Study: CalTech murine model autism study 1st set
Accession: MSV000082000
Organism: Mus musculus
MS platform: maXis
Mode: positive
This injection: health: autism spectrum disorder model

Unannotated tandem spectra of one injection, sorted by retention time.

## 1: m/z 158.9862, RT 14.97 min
m/z 74.932 | intensity 5
m/z 90.948 | intensity 5
m/z 91.945 | intensity 6
m/z 96.994 | intensity 2
m/z 98.974 | intensity 100
m/z 100.970 | intensity 5
m/z 115.955 | intensity 5
m/z 116.057 | intensity 3
m/z 116.981 | intensity 30
m/z 118.965 | intensity 11
m/z 125.962 | intensity 3
m/z 126.963 | intensity 3
m/z 128.959 | intensity 3
m/z 132.955 | intensity 3
m/z 133.950 | intensity 4
m/z 134.952 | intensity 4
m/z 134.994 | intensity 8
m/z 136.996 | intensity 4
m/z 142.956 | intensity 5
m/z 143.952 | intensity 4
m/z 146.087 | intensity 7
m/z 146.904 | intensity 5
m/z 146.977 | intensity 4
m/z 152.945 | intensity 4
m/z 152.971 | intensity 3
m/z 157.083 | intensity 5

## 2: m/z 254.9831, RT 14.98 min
m/z 90.948 | intensity 34
m/z 97.990 | intensity 13
m/z 100.942 | intensity 38
m/z 116.982 | intensity 20
m/z 128.935 | intensity 11
m/z 132.957 | intensity 46
m/z 140.958 | intensity 9
m/z 141.954 | intensity 11
m/z 142.954 | intensity 17
m/z 150.970 | intensity 13
m/z 152.969 | intensity 11
m/z 153.976 | intensity 10
m/z 155.975 | intensity 98
m/z 156.956 | intensity 10
m/z 158.936 | intensity 19
m/z 161.924 | intensity 13
m/z 168.976 | intensity 11
m/z 173.959 | intensity 90
m/z 173.984 | intensity 50
m/z 174.966 | intensity 9
m/z 187.926 | intensity 10
m/z 189.976 | intensity 10
m/z 190.963 | intensity 10
m/z 191.971 | intensity 100
m/z 192.971 | intensity 27
m/z 193.032 | intensity 11
m/z 193.982 | intensity 9
m/z 194.978 | intensity 10
m/z 195.026 | intensity 12
m/z 196.993 | intensity 19
m/z 198.929 | intensity 8
m/z 207.986 | intensity 13
m/z 209.976 | intensity 9
m/z 211.064 | intensity 13
m/z 214.989 | intensity 29
m/z 215.989 | intensity 11

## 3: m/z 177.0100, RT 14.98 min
m/z 74.928 | intensity 12
m/z 90.946 | intensity 6
m/z 91.052 | intensity 8
m/z 93.054 | intensity 5
m/z 95.048 | intensity 4
m/z 98.973 | intensity 100
m/z 116.986 | intensity 48
m/z 117.986 | intensity 12
m/z 118.920 | intensity 7
m/z 119.055 | intensity 11
m/z 126.968 | intensity 9
m/z 128.985 | intensity 15
m/z 131.999 | intensity 10
m/z 132.959 | intensity 35
m/z 133.906 | intensity 5
m/z 133.927 | intensity 5
m/z 133.979 | intensity 7
m/z 134.957 | intensity 6
m/z 135.000 | intensity 10
m/z 135.927 | intensity 6
m/z 140.961 | intensity 6
m/z 142.952 | intensity 11
m/z 149.983 | intensity 7
m/z 150.970 | intensity 26
m/z 156.970 | intensity 6
m/z 157.973 | intensity 10
m/z 158.953 | intensity 5
m/z 158.995 | intensity 13
m/z 159.945 | intensity 4
m/z 159.968 | intensity 10
m/z 160.050 | intensity 6
m/z 168.928 | intensity 4
m/z 174.973 | intensity 4
m/z 177.011 | intensity 7

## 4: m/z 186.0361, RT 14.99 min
m/z 98.952 | intensity 7
m/z 98.974 | intensity 100
m/z 99.952 | intensity 5
m/z 100.997 | intensity 7
m/z 101.010 | intensity 12
m/z 102.952 | intensity 6
m/z 102.968 | intensity 15
m/z 102.994 | intensity 11
m/z 113.036 | intensity 5
m/z 113.967 | intensity 8
m/z 116.983 | intensity 24
m/z 117.975 | intensity 13
m/z 118.938 | intensity 4
m/z 119.976 | intensity 11
m/z 121.010 | intensity 6
m/z 123.112 | intensity 5
m/z 125.985 | intensity 6
m/z 126.967 | intensity 9
m/z 127.951 | intensity 13
m/z 132.998 | intensity 6
m/z 135.001 | intensity 9
m/z 138.993 | intensity 6
m/z 141.967 | intensity 4
m/z 142.030 | intensity 6
m/z 143.019 | intensity 13
m/z 143.953 | intensity 4
m/z 145.008 | intensity 16
m/z 145.958 | intensity 8
m/z 146.016 | intensity 5
m/z 162.988 | intensity 16
m/z 163.020 | intensity 19
m/z 164.024 | intensity 6
m/z 168.976 | intensity 5
m/z 178.052 | intensity 7
m/z 181.030 | intensity 6
m/z 184.100 | intensity 5

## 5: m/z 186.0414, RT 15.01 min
m/z 79.051 | intensity 7
m/z 84.959 | intensity 20
m/z 98.974 | intensity 100
m/z 99.976 | intensity 9
m/z 100.985 | intensity 7
m/z 101.005 | intensity 8
m/z 102.969 | intensity 19
m/z 106.960 | intensity 7
m/z 109.057 | intensity 8
m/z 113.000 | intensity 8
m/z 116.979 | intensity 34
m/z 119.025 | intensity 6
m/z 119.977 | intensity 6
m/z 125.990 | intensity 6
m/z 127.944 | intensity 6
m/z 127.980 | intensity 6
m/z 133.938 | intensity 7
m/z 134.940 | intensity 7
m/z 134.990 | intensity 17
m/z 137.033 | intensity 6
m/z 138.925 | intensity 8
m/z 140.068 | intensity 6
m/z 142.031 | intensity 7
m/z 142.959 | intensity 7
m/z 142.979 | intensity 8
m/z 144.978 | intensity 8
m/z 145.003 | intensity 28
m/z 145.964 | intensity 6
m/z 146.023 | intensity 19
m/z 158.009 | intensity 8
m/z 161.029 | intensity 10
m/z 162.008 | intensity 7
m/z 163.018 | intensity 58
m/z 163.122 | intensity 9
m/z 179.045 | intensity 6
m/z 181.031 | intensity 22

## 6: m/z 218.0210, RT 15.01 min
m/z 84.045 | intensity 10
m/z 90.945 | intensity 24
m/z 98.974 | intensity 88
m/z 99.978 | intensity 7
m/z 100.940 | intensity 23
m/z 111.982 | intensity 16
m/z 114.953 | intensity 8
m/z 116.986 | intensity 47
m/z 117.062 | intensity 6
m/z 132.957 | intensity 100
m/z 133.959 | intensity 21
m/z 134.960 | intensity 7
m/z 134.997 | intensity 15
m/z 136.967 | intensity 8
m/z 142.932 | intensity 10
m/z 142.953 | intensity 32
m/z 143.128 | intensity 6
m/z 145.004 | intensity 8
m/z 146.976 | intensity 13
m/z 150.968 | intensity 57
m/z 151.968 | intensity 20
m/z 155.974 | intensity 56
m/z 156.973 | intensity 19
m/z 158.995 | intensity 38
m/z 169.987 | intensity 7
m/z 173.953 | intensity 8
m/z 173.984 | intensity 51
m/z 174.969 | intensity 32
m/z 174.990 | intensity 20
m/z 176.986 | intensity 9
m/z 191.984 | intensity 14
m/z 192.976 | intensity 31
m/z 193.968 | intensity 10
m/z 195.016 | intensity 23
m/z 198.986 | intensity 10
m/z 210.970 | intensity 6

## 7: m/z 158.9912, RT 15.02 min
m/z 79.020 | intensity 3
m/z 81.945 | intensity 2
m/z 91.948 | intensity 4
m/z 95.973 | intensity 2
m/z 98.974 | intensity 100
m/z 99.977 | intensity 6
m/z 100.941 | intensity 5
m/z 110.972 | intensity 2
m/z 111.979 | intensity 2
m/z 113.962 | intensity 4
m/z 114.089 | intensity 2
m/z 115.933 | intensity 2
m/z 115.970 | intensity 3
m/z 116.984 | intensity 24
m/z 126.965 | intensity 4
m/z 130.991 | intensity 4
m/z 131.997 | intensity 4
m/z 132.957 | intensity 7
m/z 133.959 | intensity 8
m/z 134.994 | intensity 12
m/z 139.998 | intensity 2
m/z 140.144 | intensity 2
m/z 140.954 | intensity 2
m/z 143.962 | intensity 3
m/z 150.966 | intensity 3
m/z 152.987 | intensity 2

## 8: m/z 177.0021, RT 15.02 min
m/z 98.972 | intensity 100
m/z 100.941 | intensity 5
m/z 102.966 | intensity 10
m/z 115.031 | intensity 9
m/z 115.960 | intensity 9
m/z 130.039 | intensity 9
m/z 131.973 | intensity 12
m/z 132.957 | intensity 29
m/z 133.928 | intensity 17
m/z 134.973 | intensity 15
m/z 134.995 | intensity 11
m/z 137.050 | intensity 13
m/z 137.957 | intensity 7
m/z 142.952 | intensity 9
m/z 146.963 | intensity 5
m/z 146.996 | intensity 7
m/z 147.050 | intensity 12
m/z 149.016 | intensity 10
m/z 150.966 | intensity 38
m/z 152.950 | intensity 11
m/z 153.012 | intensity 17
m/z 157.973 | intensity 7
m/z 158.971 | intensity 16
m/z 158.994 | intensity 20
m/z 159.969 | intensity 19
m/z 169.930 | intensity 17
m/z 174.983 | intensity 14
m/z 175.123 | intensity 11

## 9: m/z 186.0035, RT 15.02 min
m/z 84.958 | intensity 27
m/z 98.974 | intensity 100
m/z 101.004 | intensity 7
m/z 101.964 | intensity 7
m/z 103.003 | intensity 14
m/z 105.001 | intensity 6
m/z 116.986 | intensity 28
m/z 119.018 | intensity 10
m/z 119.972 | intensity 9
m/z 120.962 | intensity 7
m/z 121.967 | intensity 9
m/z 127.967 | intensity 6
m/z 129.971 | intensity 7
m/z 134.997 | intensity 7
m/z 139.014 | intensity 7
m/z 140.006 | intensity 9
m/z 141.008 | intensity 9
m/z 142.962 | intensity 6
m/z 143.955 | intensity 6
m/z 145.004 | intensity 29
m/z 146.007 | intensity 6
m/z 148.060 | intensity 10
m/z 153.955 | intensity 9
m/z 158.969 | intensity 8
m/z 159.007 | intensity 5
m/z 160.968 | intensity 6
m/z 163.018 | intensity 15
m/z 164.023 | intensity 6
m/z 172.917 | intensity 9
m/z 181.027 | intensity 14
